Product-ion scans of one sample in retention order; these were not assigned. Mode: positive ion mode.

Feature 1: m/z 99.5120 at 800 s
<peaks>
78.9971 : 24
79.9947 : 13
83.9984 : 10
88.0056 : 100
89.0015 : 24
97.0083 : 61
98.0071 : 16
</peaks>

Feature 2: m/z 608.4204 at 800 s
<peaks>
83.0831 : 4
109.1010 : 4
135.0783 : 5
195.0934 : 4
226.9590 : 4
251.1199 : 4
279.1247 : 4
295.1482 : 6
303.1036 : 6
335.2338 : 4
349.1460 : 14
349.1988 : 4
425.1794 : 4
439.2319 : 4
506.3461 : 4
537.0204 : 4
564.0852 : 4
605.4277 : 11
605.4991 : 5
606.3789 : 5
606.7010 : 6
608.4198 : 100
</peaks>

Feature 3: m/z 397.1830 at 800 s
<peaks>
123.0378 : 52
153.0440 : 41
160.0375 : 47
179.1021 : 41
183.1407 : 45
192.1437 : 38
206.1635 : 39
207.0986 : 52
209.0771 : 64
213.0629 : 48
265.1043 : 100
289.1480 : 38
321.1661 : 39
321.9992 : 49
323.1406 : 38
335.1848 : 55
340.3521 : 53
341.1268 : 39
388.7034 : 42
395.1645 : 51
395.2005 : 100
395.2508 : 41
</peaks>

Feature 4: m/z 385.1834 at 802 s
<peaks>
76.0719 : 15
109.0630 : 13
122.0574 : 13
123.0417 : 72
179.0515 : 16
179.0995 : 28
181.0892 : 13
197.0775 : 13
209.0798 : 16
225.0918 : 13
237.1134 : 42
250.1205 : 13
253.1441 : 18
255.1205 : 33
259.0927 : 26
281.0979 : 13
295.1570 : 16
311.1402 : 13
312.7746 : 17
383.1864 : 54
383.4168 : 19
385.1796 : 100
</peaks>

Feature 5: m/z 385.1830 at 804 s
<peaks>
123.0430 : 33
125.0584 : 15
138.0638 : 17
152.1142 : 13
165.0477 : 14
192.1115 : 13
195.0988 : 17
196.0696 : 16
197.0740 : 26
198.1149 : 14
223.0935 : 20
239.0672 : 21
251.1296 : 16
255.1244 : 28
270.0378 : 16
283.1526 : 14
311.1480 : 17
383.1017 : 17
383.1683 : 66
383.2023 : 46
383.2627 : 18
385.1843 : 100
</peaks>

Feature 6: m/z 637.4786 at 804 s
<peaks>
123.0394 : 19
153.1148 : 22
179.1074 : 17
181.0888 : 16
197.0786 : 40
222.1184 : 17
223.0957 : 25
317.1685 : 17
335.1374 : 19
338.1672 : 18
351.1845 : 21
382.1408 : 17
403.2086 : 17
434.2348 : 17
509.2959 : 21
520.3151 : 17
634.4869 : 60
635.1439 : 20
635.2880 : 41
635.3763 : 21
635.5038 : 19
637.4784 : 100
</peaks>

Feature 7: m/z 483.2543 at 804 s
<peaks>
109.0633 : 18
123.0409 : 59
125.0215 : 19
139.0840 : 27
149.0350 : 21
195.1021 : 19
221.1219 : 22
222.1406 : 19
223.0940 : 62
237.1006 : 19
239.1242 : 28
261.1489 : 19
263.0983 : 19
263.1585 : 25
277.1480 : 25
283.1176 : 35
293.1329 : 18
309.1357 : 25
324.1647 : 23
481.1918 : 49
481.2481 : 66
483.2547 : 100
</peaks>

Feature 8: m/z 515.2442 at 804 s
<peaks>
123.0392 : 28
137.0524 : 24
180.0691 : 22
181.0813 : 20
193.0808 : 39
209.0787 : 23
210.0850 : 21
224.0996 : 18
259.0953 : 37
262.8586 : 17
267.1188 : 26
269.1341 : 23
279.1173 : 18
281.1336 : 23
299.1169 : 18
312.1501 : 19
335.1771 : 18
411.2782 : 19
512.5103 : 36
513.2046 : 34
513.2654 : 84
515.2396 : 100
</peaks>

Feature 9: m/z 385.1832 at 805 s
<peaks>
109.1033 : 7
117.0988 : 8
121.0249 : 7
123.0404 : 28
127.9683 : 8
137.0561 : 24
138.0634 : 10
156.9901 : 7
163.1486 : 14
174.9600 : 8
179.0964 : 7
197.0778 : 20
199.0818 : 7
212.0986 : 7
221.0848 : 7
237.1202 : 8
296.1638 : 9
297.1001 : 7
323.1490 : 8
383.1612 : 31
383.2024 : 10
385.1802 : 100
</peaks>

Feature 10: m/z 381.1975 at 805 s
<peaks>
123.0395 : 18
137.0569 : 9
179.0584 : 10
193.0835 : 8
209.0779 : 21
237.1008 : 9
238.1255 : 8
255.0796 : 9
257.0782 : 30
259.0996 : 11
270.1276 : 7
271.0918 : 11
279.0890 : 7
297.1122 : 7
307.1069 : 7
313.1454 : 100
314.1494 : 14
337.1699 : 7
338.3529 : 8
379.1733 : 17
379.2126 : 13
379.2713 : 8
</peaks>

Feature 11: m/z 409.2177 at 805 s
<peaks>
123.0401 : 17
135.1152 : 17
137.0648 : 15
138.0645 : 23
181.0816 : 22
187.0311 : 12
191.0699 : 12
225.0662 : 20
237.1163 : 23
241.0681 : 13
249.1112 : 14
293.1296 : 25
304.1017 : 12
307.1120 : 12
308.9898 : 12
323.1823 : 12
347.2978 : 14
349.2065 : 17
350.1677 : 16
407.2017 : 19
407.2396 : 29
409.2203 : 100
</peaks>

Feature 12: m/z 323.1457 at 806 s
<peaks>
137.0550 : 11
181.0637 : 9
185.0377 : 7
191.0670 : 7
211.0725 : 14
213.0546 : 16
227.0666 : 12
230.8690 : 8
239.0724 : 8
240.0793 : 8
243.0655 : 6
243.0985 : 14
243.8838 : 9
255.0609 : 9
281.0854 : 26
285.1101 : 7
294.0445 : 6
297.1104 : 9
311.1270 : 10
321.1649 : 9
321.2343 : 6
323.1471 : 100
</peaks>

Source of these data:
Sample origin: Citrus sinensis
Acquired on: maXis 4G
Preparation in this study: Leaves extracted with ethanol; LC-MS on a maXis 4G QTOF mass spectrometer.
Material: leaf
Method: maXis 4G LC-MS
Extract: ethanol
Title: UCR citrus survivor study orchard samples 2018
